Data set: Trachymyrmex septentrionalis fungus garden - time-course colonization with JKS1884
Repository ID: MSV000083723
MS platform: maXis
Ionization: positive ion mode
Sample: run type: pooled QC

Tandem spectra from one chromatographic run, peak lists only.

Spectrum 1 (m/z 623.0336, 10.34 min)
<peaks>
269.9384/96
311.9431/90
331.9542/127
351.9561/130
393.9694/290
413.9795/179
415.9733/135
455.9883/232
475.9917/289
477.9893/368
540.0095/868
558.0167/233
620.7075/342
623.0341/999
</peaks>

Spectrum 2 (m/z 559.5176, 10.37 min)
<peaks>
133.9747/18
148.0884/13
151.0756/15
232.0657/16
242.2817/18
251.2593/17
265.0750/16
273.1800/15
310.3395/15
404.1205/17
481.2444/13
555.9637/18
557.4343/21
559.5156/999
</peaks>

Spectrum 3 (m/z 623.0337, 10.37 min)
<peaks>
291.9348/133
292.9227/104
331.9553/128
393.9688/277
413.9742/272
415.9729/227
455.9904/150
475.9917/362
477.9888/624
540.0041/999
541.0170/140
558.0107/379
620.7069/499
623.0314/992
</peaks>

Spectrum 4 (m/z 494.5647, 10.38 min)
<peaks>
187.0210/46
282.2990/79
284.3271/67
300.3235/135
302.9602/39
318.7984/105
337.8236/40
338.3743/138
342.3945/41
354.8117/83
361.7921/43
381.8000/82
492.5431/75
494.5636/999
</peaks>

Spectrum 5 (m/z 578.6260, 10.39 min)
<peaks>
123.1167/74
267.2696/77
268.3047/75
270.3176/147
281.2992/213
282.2774/935
296.3323/203
299.3046/261
324.3584/88
326.3744/112
328.3566/70
562.6517/79
576.6520/226
578.6263/999
</peaks>

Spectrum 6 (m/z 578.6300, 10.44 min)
<peaks>
109.1102/63
270.3172/88
271.3185/54
281.2989/66
282.2297/55
282.2795/392
296.3348/124
299.3030/167
323.3283/78
326.3725/74
537.5324/54
562.6385/55
576.6339/142
578.6304/999
</peaks>

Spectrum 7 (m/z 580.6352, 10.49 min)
<peaks>
267.2651/136
268.3024/185
281.2901/127
282.2796/557
283.2833/78
296.3335/157
299.3061/273
300.3244/216
324.3562/108
325.3609/73
326.3674/98
327.3770/73
329.3688/70
578.6339/999
</peaks>

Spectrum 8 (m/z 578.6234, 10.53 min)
<peaks>
239.2361/83
256.3025/65
270.3177/146
282.2826/100
282.3152/77
295.3035/140
296.3345/112
300.3174/72
324.3214/59
326.3799/94
563.6292/69
576.4186/74
576.6359/330
578.6306/999
</peaks>

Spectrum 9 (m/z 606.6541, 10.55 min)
<peaks>
124.0861/25
267.2656/73
282.3118/40
295.3101/27
296.3054/27
296.3309/60
310.3102/31
323.3348/91
352.3940/113
353.3915/29
425.1343/26
483.3891/37
591.6452/27
606.6536/999
</peaks>

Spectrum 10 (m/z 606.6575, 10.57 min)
<peaks>
267.2646/54
268.2642/42
296.3317/168
310.3474/51
323.3311/103
324.3329/44
328.3482/32
340.3900/73
352.3944/63
356.3988/31
590.6617/31
603.5670/42
604.6597/32
606.6500/999
</peaks>

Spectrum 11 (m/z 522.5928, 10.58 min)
<peaks>
184.0667/46
204.0721/43
225.0433/48
267.1241/34
268.2999/55
270.3141/110
282.3161/78
283.3138/45
296.3378/38
310.3513/70
328.3577/221
357.3933/42
520.5829/102
522.5949/999
</peaks>

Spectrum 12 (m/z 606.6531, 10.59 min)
<peaks>
267.2708/118
270.3174/29
282.2796/48
282.3152/30
284.2970/35
284.3329/56
296.3333/160
323.3285/138
324.3348/77
352.3929/77
590.6644/48
591.6728/27
604.6686/52
606.6554/999
</peaks>

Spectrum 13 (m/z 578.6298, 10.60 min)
<peaks>
256.2615/629
268.2993/999
270.3157/700
271.3116/695
282.2774/670
284.2881/362
296.3366/758
299.3011/354
300.3232/479
324.3642/870
352.3964/470
562.6143/350
562.6524/354
576.6302/878
</peaks>

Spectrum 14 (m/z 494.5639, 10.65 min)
<peaks>
175.0434/65
242.2732/47
272.9863/48
274.8061/51
284.3276/55
300.3258/181
309.8160/70
318.7897/57
330.8211/48
336.8028/76
337.8087/47
415.7949/57
453.8069/50
494.5638/999
</peaks>

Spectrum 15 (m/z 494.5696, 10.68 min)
<peaks>
179.1772/53
225.1297/50
271.3158/45
282.3199/52
284.3305/48
300.3312/59
318.7964/78
326.8088/50
338.3834/102
356.3917/74
369.8192/59
381.8025/48
391.2495/53
494.5638/999
</peaks>

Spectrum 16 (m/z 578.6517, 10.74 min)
<peaks>
268.3036/660
270.3197/521
271.3192/321
282.2763/309
284.3272/524
295.2997/288
297.3402/276
300.3249/460
323.3398/391
324.3591/672
352.3882/391
563.6193/333
575.4237/297
576.6412/999
</peaks>

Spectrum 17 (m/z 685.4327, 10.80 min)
<peaks>
132.9857/57
152.0796/51
221.1495/66
244.1965/58
249.0997/53
250.1207/50
271.0698/54
291.1578/61
301.0549/54
316.8902/64
333.1366/63
355.0671/58
374.3709/49
685.4374/999
</peaks>

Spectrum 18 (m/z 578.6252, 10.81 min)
<peaks>
268.2734/54
270.3166/77
270.3301/97
296.3334/77
300.3243/55
324.3655/62
326.3716/50
352.3933/67
353.3910/64
411.0750/55
495.0078/52
562.6283/59
576.6497/217
578.6333/999
</peaks>

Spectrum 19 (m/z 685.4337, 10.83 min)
<peaks>
112.1178/58
251.1397/53
268.9853/74
283.2783/51
492.9662/51
685.4348/999
</peaks>

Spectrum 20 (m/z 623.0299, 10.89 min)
<peaks>
284.3254/142
300.2983/242
352.9482/137
413.9840/194
455.9872/142
475.9928/202
477.9898/363
540.0024/762
541.0063/133
558.0126/370
620.6587/211
620.7098/999
621.4234/229
623.0321/814
</peaks>

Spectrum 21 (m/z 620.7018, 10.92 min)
<peaks>
125.9928/100
289.9496/153
393.9741/250
415.9624/154
433.9824/107
455.9971/153
475.9822/147
477.9869/379
536.6120/110
540.0056/999
541.0051/155
558.0123/315
618.6856/300
620.7045/901
</peaks>

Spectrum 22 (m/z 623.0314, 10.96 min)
<peaks>
300.3278/175
331.9442/135
331.9665/162
393.9681/176
415.9749/180
455.9882/133
457.9810/149
475.9933/214
477.9851/422
540.0038/999
558.0182/266
620.7062/617
621.4167/243
623.0369/680
</peaks>

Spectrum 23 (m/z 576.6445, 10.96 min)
<peaks>
133.9787/201
139.1272/239
155.1634/222
237.1052/222
239.2348/312
270.3134/215
271.3168/458
296.3039/270
312.3691/343
324.3640/232
326.3822/548
352.3766/284
574.6431/229
576.6359/999
</peaks>

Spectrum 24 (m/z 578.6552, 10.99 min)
<peaks>
256.2630/54
267.2745/95
270.3126/130
281.2929/85
284.3308/87
295.3096/60
296.3411/79
326.3741/113
338.3746/87
340.3885/54
389.1934/53
492.4386/54
576.6245/132
578.6476/999
</peaks>

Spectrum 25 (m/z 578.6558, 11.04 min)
<peaks>
170.9639/76
267.2662/138
268.2921/84
270.3155/127
280.2969/116
282.2798/135
282.3153/86
284.3016/76
296.3337/210
300.3235/81
323.3259/138
324.3579/178
576.6459/165
578.6590/999
</peaks>

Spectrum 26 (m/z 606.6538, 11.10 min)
<peaks>
235.0953/40
267.2663/71
268.2667/50
284.3259/60
296.3357/122
297.3339/57
300.3287/64
323.3302/83
340.3946/44
352.3468/55
352.3829/100
590.6597/80
604.4443/49
606.6540/999
</peaks>

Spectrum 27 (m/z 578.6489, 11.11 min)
<peaks>
152.9854/348
267.2490/311
268.2547/294
268.3018/609
271.3176/516
284.2942/378
295.2708/311
296.3351/390
300.3220/768
324.3441/323
338.3635/315
352.4002/340
575.4078/357
576.6510/999
</peaks>

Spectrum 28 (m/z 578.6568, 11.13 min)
<peaks>
107.0883/75
111.1254/132
184.9044/70
239.2287/73
270.3135/191
284.3192/91
296.3287/78
300.3275/94
324.3550/126
352.3936/194
562.6331/151
575.4066/137
576.6498/134
578.6551/999
</peaks>

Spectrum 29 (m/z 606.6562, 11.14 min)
<peaks>
109.1040/50
267.2704/64
282.3229/64
284.3255/44
296.3281/138
323.3259/76
324.3286/53
340.3664/45
352.3927/93
356.3950/45
590.6653/63
591.6568/50
604.6746/70
606.6556/999
</peaks>

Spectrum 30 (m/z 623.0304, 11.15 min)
<peaks>
300.2900/116
300.3230/147
338.3748/99
393.9708/262
413.9687/134
415.9723/93
455.9837/99
477.9908/232
539.9484/89
540.0073/679
541.0076/133
558.0134/120
620.7038/999
623.0284/538
</peaks>

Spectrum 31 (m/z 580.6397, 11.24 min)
<peaks>
221.1218/86
267.2773/82
268.2997/100
282.2720/116
295.2898/70
296.3306/166
300.3279/277
323.3312/101
324.3585/157
340.3891/111
353.4034/88
562.6216/178
578.6504/999
580.6415/918
</peaks>

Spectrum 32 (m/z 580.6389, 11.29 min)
<peaks>
127.1174/71
267.2649/171
268.3006/191
270.3278/84
282.2701/82
282.3126/102
296.3272/75
324.3594/152
326.3412/83
352.4069/67
562.6205/84
563.6376/71
578.6571/999
580.6370/856
</peaks>

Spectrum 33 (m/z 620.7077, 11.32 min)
<peaks>
245.9361/151
300.3327/226
329.9710/99
340.3550/115
366.3864/108
393.9725/141
456.0004/117
475.9866/282
477.9868/385
540.0053/840
558.0167/272
604.6278/112
618.6996/169
620.7090/999
</peaks>

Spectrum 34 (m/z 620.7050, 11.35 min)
<peaks>
172.1696/81
248.9889/88
300.3362/245
338.3730/102
393.9780/111
413.9818/187
415.9645/100
455.9848/169
475.9807/136
477.9902/290
540.0096/607
558.0172/197
618.6890/210
620.7090/999
</peaks>

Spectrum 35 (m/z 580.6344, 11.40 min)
<peaks>
239.2453/77
268.2985/140
271.3162/82
282.2753/113
282.2985/78
296.3303/116
300.3287/87
301.3297/77
352.3957/112
562.6145/91
577.6453/130
578.5519/98
578.6546/985
580.6366/999
</peaks>

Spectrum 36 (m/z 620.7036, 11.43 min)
<peaks>
289.9460/252
300.3254/172
393.9712/198
413.9696/186
455.9885/289
457.9715/109
475.9975/308
477.9807/302
495.9907/137
540.0074/788
541.0049/119
558.0095/162
618.7071/114
620.7009/999
</peaks>

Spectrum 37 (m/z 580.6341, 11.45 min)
<peaks>
174.0117/59
254.2799/62
255.9848/60
268.3024/236
278.9893/69
282.2827/123
284.3278/65
294.3074/68
296.3299/172
300.3215/245
324.3611/89
352.3913/123
578.6430/999
580.6351/698
</peaks>

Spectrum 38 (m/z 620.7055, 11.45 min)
<peaks>
284.3258/123
351.9704/173
393.9703/314
413.9766/120
415.9677/128
476.0027/198
477.9869/336
494.0190/195
540.0062/749
558.0148/195
618.4180/162
618.6386/125
618.6969/178
620.7025/999
</peaks>

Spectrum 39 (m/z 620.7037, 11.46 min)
<peaks>
125.9981/91
290.0118/86
300.3298/82
353.9584/130
393.9695/147
395.9899/85
415.9640/111
455.9881/179
475.9890/99
477.9912/192
540.0071/599
558.0182/421
618.6907/126
620.7065/999
</peaks>

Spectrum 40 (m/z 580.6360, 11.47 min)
<peaks>
197.0787/52
239.2367/70
281.2930/46
282.3134/74
283.3169/55
284.3252/64
296.3297/120
300.3308/81
313.3593/46
324.3618/180
325.3606/81
577.6627/50
578.6542/999
580.6414/520
</peaks>

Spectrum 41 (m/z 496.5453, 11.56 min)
<peaks>
160.9864/21
204.1069/22
282.3170/77
283.3137/37
284.3138/31
296.3405/35
300.3254/999
301.3293/277
309.8165/26
338.3707/37
342.3587/21
343.2233/23
356.3892/32
494.5652/278
</peaks>

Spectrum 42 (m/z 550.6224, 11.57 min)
<peaks>
98.1114/41
239.2305/39
267.2659/143
268.2699/70
272.2998/58
282.3206/45
284.3309/53
296.3343/241
297.3345/90
298.3515/55
356.3897/220
534.5914/72
548.6080/86
550.6227/999
</peaks>

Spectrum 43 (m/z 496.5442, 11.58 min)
<peaks>
108.0874/20
175.0009/27
184.2084/22
191.0136/22
270.2432/22
282.3214/79
284.3242/24
300.3249/999
301.3327/190
302.3290/47
328.3364/23
439.8188/28
494.5634/331
496.5459/50
</peaks>

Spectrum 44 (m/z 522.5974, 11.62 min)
<peaks>
163.0747/24
268.2942/55
270.3120/60
282.3248/28
284.3265/24
286.1756/23
310.3359/31
328.3548/116
356.3924/67
405.2610/23
424.1622/28
520.5703/65
520.9446/28
522.5941/999
</peaks>

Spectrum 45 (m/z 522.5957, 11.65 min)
<peaks>
149.0282/30
212.2352/24
268.2903/34
270.3119/73
272.2930/56
282.3072/56
296.3277/61
328.3584/121
329.3584/29
352.2284/25
356.3817/65
361.8144/24
520.5750/42
522.5949/999
</peaks>

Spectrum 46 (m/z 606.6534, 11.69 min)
<peaks>
111.1281/29
267.2635/106
282.3152/65
284.3004/33
284.3361/30
296.3347/119
298.3228/30
323.3281/44
324.3322/30
338.3928/36
352.3923/107
590.6597/53
604.6241/49
606.6578/999
</peaks>

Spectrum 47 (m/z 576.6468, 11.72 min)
<peaks>
117.9642/230
270.3146/999
284.3314/209
295.2941/369
296.3044/213
298.3451/255
323.3372/301
324.3419/230
324.3622/248
326.3755/811
352.3945/205
471.4118/223
574.6478/404
576.6464/985
</peaks>

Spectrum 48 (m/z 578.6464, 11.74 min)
<peaks>
97.1053/58
239.2347/55
256.3073/68
267.2649/100
268.3030/61
270.3215/118
296.3348/58
300.3206/114
326.3753/87
352.3897/99
562.6531/94
575.3495/55
576.6415/206
578.6521/999
</peaks>

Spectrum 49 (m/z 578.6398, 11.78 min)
<peaks>
268.3025/306
270.3171/999
295.2987/182
296.3336/184
300.3306/226
326.3706/220
327.3806/191
352.3952/246
353.4109/226
562.6302/280
575.4112/193
576.4088/218
576.5560/182
576.6435/408
</peaks>

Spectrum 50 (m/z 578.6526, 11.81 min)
<peaks>
239.2341/112
254.2829/88
267.2751/198
268.2927/104
270.3148/145
282.2733/100
312.3239/79
324.3607/228
326.3680/104
338.3769/85
340.3899/85
575.4183/84
576.6452/199
578.6605/999
</peaks>

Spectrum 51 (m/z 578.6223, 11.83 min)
<peaks>
151.1547/366
193.0925/433
226.9496/304
236.9670/333
253.1411/328
268.3066/399
284.3222/342
296.3219/361
300.3149/500
323.3210/452
326.3727/595
352.3888/395
562.6387/999
576.6313/970
</peaks>

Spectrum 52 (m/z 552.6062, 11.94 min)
<peaks>
239.2411/46
267.2699/127
268.2777/47
268.3026/74
272.2969/79
296.3286/563
297.3321/120
300.3245/125
356.3883/87
534.5984/140
535.6064/55
550.4919/45
550.6241/999
552.6033/510
</peaks>

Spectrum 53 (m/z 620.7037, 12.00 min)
<peaks>
300.3124/118
300.3308/132
312.3665/116
331.9512/189
351.9547/150
393.9665/176
415.9644/146
455.9887/160
475.9939/108
477.9973/180
536.6196/113
540.0038/633
558.0131/246
620.7062/999
</peaks>

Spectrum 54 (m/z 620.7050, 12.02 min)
<peaks>
289.9473/140
300.2870/116
351.9552/111
393.9718/232
413.9795/174
415.9637/112
434.9566/115
455.9825/283
475.9916/299
477.9840/174
478.9924/129
540.0079/999
558.0148/336
620.7069/844
</peaks>

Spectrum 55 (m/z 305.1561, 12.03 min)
<peaks>
116.9809/45
187.0385/44
192.1701/55
239.1329/43
261.2573/54
305.1531/999
</peaks>

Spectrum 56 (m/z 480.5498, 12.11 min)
<peaks>
123.1210/31
173.0306/23
179.0107/17
222.0034/18
226.8847/18
228.2700/52
229.2617/21
256.2994/60
284.3534/26
300.3140/24
328.3512/100
355.1835/28
367.2590/21
480.5482/999
</peaks>

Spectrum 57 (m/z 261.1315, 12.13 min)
<peaks>
107.0733/59
134.0765/72
157.0706/75
217.0798/46
235.8761/52
261.1320/999
</peaks>

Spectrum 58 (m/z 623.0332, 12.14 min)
<peaks>
331.9574/172
391.9760/94
393.9698/191
413.9766/144
415.9738/140
455.9885/211
475.9929/243
477.9901/320
540.0057/926
541.0150/120
558.0134/398
620.7042/145
621.4195/91
623.0328/999
</peaks>

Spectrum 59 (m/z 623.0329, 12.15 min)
<peaks>
289.9441/77
331.9542/162
349.9589/64
351.9588/151
393.9716/232
413.9758/189
415.9734/95
455.9880/214
475.9936/190
477.9859/506
540.0065/999
541.0037/142
558.0176/305
623.0331/815
</peaks>

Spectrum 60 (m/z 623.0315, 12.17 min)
<peaks>
331.9539/205
351.9623/126
353.9573/70
393.9707/280
413.9727/148
415.9723/129
455.9853/167
475.9975/269
477.9896/381
478.9924/72
540.0073/896
541.0067/147
558.0168/312
623.0336/999
</peaks>

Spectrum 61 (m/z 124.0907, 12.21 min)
<peaks>
107.0627/84
107.0790/50
108.0760/18
109.0796/21
121.0912/15
124.0903/999
</peaks>

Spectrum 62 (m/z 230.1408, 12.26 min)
<peaks>
104.0577/18
107.0647/144
123.0567/16
124.0922/224
131.0656/31
148.0905/343
149.0809/175
150.0771/21
156.0758/14
172.0893/53
173.0808/17
189.1141/186
213.1142/54
230.1401/999
</peaks>

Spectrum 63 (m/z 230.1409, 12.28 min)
<peaks>
107.0646/150
108.0708/18
121.0262/15
123.0952/30
124.0914/374
125.0918/21
131.0643/26
148.0892/325
149.0843/141
150.0867/27
172.0907/62
189.1160/158
190.1120/26
230.1411/999
</peaks>

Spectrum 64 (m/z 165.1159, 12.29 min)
<peaks>
104.0318/75
105.0312/72
107.0632/246
108.0660/120
122.0730/93
124.0910/999
125.0902/56
135.0945/52
148.0995/65
163.1042/156
</peaks>

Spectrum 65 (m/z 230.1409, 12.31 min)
<peaks>
107.0377/19
107.0662/120
124.0910/437
125.0936/33
131.0648/41
148.0903/260
149.0844/172
150.0896/28
172.0933/65
189.1152/102
190.1051/23
199.0653/16
214.1044/21
230.1410/999
</peaks>

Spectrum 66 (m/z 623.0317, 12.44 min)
<peaks>
289.9431/89
331.9534/104
351.9591/91
393.9689/265
413.9755/169
415.9716/136
455.9854/210
457.9812/71
475.9926/241
477.9887/413
540.0056/999
541.0090/128
558.0165/351
623.0319/910
</peaks>

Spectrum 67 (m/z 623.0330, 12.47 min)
<peaks>
289.9434/55
331.9544/104
351.9589/75
393.9694/242
413.9768/164
415.9727/126
455.9875/195
457.9822/69
475.9936/239
477.9894/382
540.0063/974
541.0090/115
558.0153/324
623.0327/999
</peaks>

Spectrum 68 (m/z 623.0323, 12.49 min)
<peaks>
289.9429/81
331.9522/118
351.9600/86
393.9703/231
413.9761/145
415.9722/150
455.9863/228
457.9812/62
475.9930/235
477.9893/354
540.0059/968
541.0069/117
558.0156/335
623.0325/999
</peaks>

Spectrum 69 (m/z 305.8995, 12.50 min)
<peaks>
157.0055/70
172.8622/78
173.8690/80
198.8979/123
208.8814/93
215.9004/182
223.8967/74
224.8985/231
226.8960/999
227.8927/83
241.8847/70
246.8759/71
254.8876/287
282.8798/123
</peaks>

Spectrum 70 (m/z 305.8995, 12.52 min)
<peaks>
115.9852/73
131.9786/76
190.8705/125
208.8848/114
215.9025/123
217.8779/71
224.8967/83
226.8967/999
241.8760/131
246.8634/82
249.9143/83
253.8999/116
282.8833/144
284.8873/76
</peaks>

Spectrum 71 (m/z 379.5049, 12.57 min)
<peaks>
113.9683/151
115.9640/402
131.9741/116
132.9828/131
133.9734/999
151.9831/592
169.9950/99
229.9225/100
246.9951/112
254.9308/130
331.2135/127
331.9485/106
332.8618/145
355.1897/111
</peaks>

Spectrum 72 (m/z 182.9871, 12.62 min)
<peaks>
96.9804/70
97.9739/536
113.9693/524
116.9767/364
117.9837/91
118.9464/48
129.9825/59
131.0023/51
131.9778/999
136.9574/107
141.9638/45
148.9841/46
149.9901/103
159.9718/138
</peaks>

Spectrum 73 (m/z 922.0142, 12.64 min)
<peaks>
228.9310/59
232.8876/51
282.8786/56
334.8873/60
394.8854/49
622.0333/227
635.6323/57
691.0220/69
705.9888/72
710.6629/52
739.7333/54
768.8926/60
795.8607/49
922.0137/999
</peaks>

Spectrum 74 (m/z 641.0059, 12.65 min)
<peaks>
127.0414/145
250.9408/206
310.9419/133
317.0306/159
415.9749/143
424.7210/137
477.9889/170
514.2639/135
536.8399/147
582.0086/157
602.0270/999
603.0286/141
622.0276/801
641.0054/194
</peaks>

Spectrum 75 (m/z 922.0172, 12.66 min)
<peaks>
168.9474/56
266.9084/53
581.3521/57
602.0377/59
622.0273/226
682.6168/54
705.9831/113
712.0116/62
732.8728/53
765.7001/54
855.4967/66
858.8722/51
913.0172/55
922.0106/999
</peaks>

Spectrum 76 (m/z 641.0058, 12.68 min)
<peaks>
151.9415/59
228.9748/54
266.9142/89
406.8592/60
442.2308/57
448.9464/72
463.7415/68
496.2545/77
582.0125/59
602.0247/999
603.0113/110
603.0363/137
622.0329/192
623.7466/55
</peaks>

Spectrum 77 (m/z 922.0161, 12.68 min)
<peaks>
238.9224/46
301.3018/44
364.2871/64
413.9447/45
540.0106/54
586.8875/47
622.0206/171
623.0256/44
640.0858/50
679.3582/62
781.0873/60
811.4241/53
830.2451/59
922.0157/999
</peaks>

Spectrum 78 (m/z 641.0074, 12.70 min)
<peaks>
250.9388/90
338.8436/80
346.7684/76
467.6924/73
483.4199/63
519.6852/82
532.6230/74
595.6708/58
602.0204/999
603.0163/73
603.0511/87
622.0258/97
625.2236/97
641.0035/315
</peaks>

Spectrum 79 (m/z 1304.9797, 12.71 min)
<peaks>
622.0236/321
623.0182/104
683.9622/113
685.9493/99
701.8961/104
701.9616/999
702.9755/125
703.9551/420
704.9628/171
705.9427/85
723.9908/118
724.9782/74
1134.3873/78
1304.9847/282
</peaks>

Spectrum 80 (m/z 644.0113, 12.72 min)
<peaks>
167.9964/77
301.9193/75
422.7810/88
455.9899/113
494.9047/78
495.7098/78
528.7339/74
540.0231/149
602.0165/521
603.0350/121
619.9743/84
622.0208/185
638.0159/76
644.0117/999
</peaks>

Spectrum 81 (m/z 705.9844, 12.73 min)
<peaks>
517.2044/76
523.6975/78
562.3434/69
602.0228/199
609.8252/93
617.9619/73
622.0341/112
624.6536/74
643.9286/72
644.0101/999
645.0189/201
685.9653/102
693.9614/85
705.9814/370
</peaks>

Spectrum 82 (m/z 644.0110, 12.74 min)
<peaks>
125.9898/73
224.9431/81
230.9345/105
250.9419/114
435.9838/71
518.0004/110
540.0139/71
562.0167/76
582.0095/104
602.0244/714
603.0237/112
622.0344/166
639.9554/114
644.0116/999
</peaks>

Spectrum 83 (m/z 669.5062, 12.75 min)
<peaks>
169.9896/44
239.9149/45
270.9146/44
354.9089/48
428.8503/41
519.9943/42
539.9986/128
541.2582/43
582.0161/121
602.0246/362
602.0836/48
622.0296/999
623.0287/264
640.9982/77
</peaks>

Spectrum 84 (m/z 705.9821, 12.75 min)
<peaks>
250.9378/76
284.9319/76
338.4094/62
477.8687/62
486.7786/63
498.4044/64
541.0168/76
602.0171/189
603.0170/77
622.0157/76
644.0071/999
645.0103/172
657.9756/70
705.9773/408
</peaks>

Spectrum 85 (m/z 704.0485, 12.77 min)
<peaks>
238.9197/78
351.1123/56
383.9731/64
464.8366/53
519.9991/59
522.4021/55
569.1399/57
602.0243/251
622.0447/68
625.0275/66
644.0126/999
645.0151/216
646.0224/111
685.9783/57
</peaks>

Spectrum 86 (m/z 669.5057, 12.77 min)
<peaks>
250.9387/38
341.0055/39
459.1403/38
540.0139/124
582.0125/80
602.0263/191
603.0304/128
622.0304/999
623.0331/198
624.0433/47
640.9579/37
640.9869/47
641.4846/41
649.0070/43
</peaks>

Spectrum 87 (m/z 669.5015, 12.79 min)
<peaks>
230.8947/55
460.1089/35
477.9886/46
519.9909/45
539.9971/137
582.0204/46
602.0232/342
603.0313/66
618.9786/40
622.0328/999
623.0313/111
624.0410/58
640.9962/76
648.9855/42
</peaks>

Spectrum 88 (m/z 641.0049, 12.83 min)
<peaks>
107.0932/46
125.9973/41
344.0754/42
427.9632/36
476.0010/40
498.4486/37
518.0049/50
540.0002/56
582.0080/77
602.0264/999
603.0222/124
622.0280/127
637.9711/69
641.0092/60
</peaks>

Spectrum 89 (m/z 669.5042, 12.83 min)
<peaks>
310.9957/49
362.7421/46
415.9715/44
531.8007/44
537.7145/44
540.0014/105
601.9552/46
602.0229/517
604.0320/63
622.0273/999
623.0338/175
638.9940/54
648.9787/63
659.9724/52
</peaks>

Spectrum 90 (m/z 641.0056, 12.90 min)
<peaks>
250.9394/48
393.9734/57
435.9733/44
455.9820/47
457.9816/47
518.0058/60
539.9973/69
561.9958/48
582.0186/147
602.0273/999
603.0261/119
619.9667/55
622.0226/52
641.0057/89
</peaks>

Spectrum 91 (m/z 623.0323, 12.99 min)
<peaks>
289.9442/80
331.9535/124
351.9609/84
393.9698/237
413.9761/146
415.9708/141
455.9853/196
457.9858/63
475.9930/229
477.9887/406
540.0052/999
541.0071/120
558.0156/362
623.0319/967
</peaks>
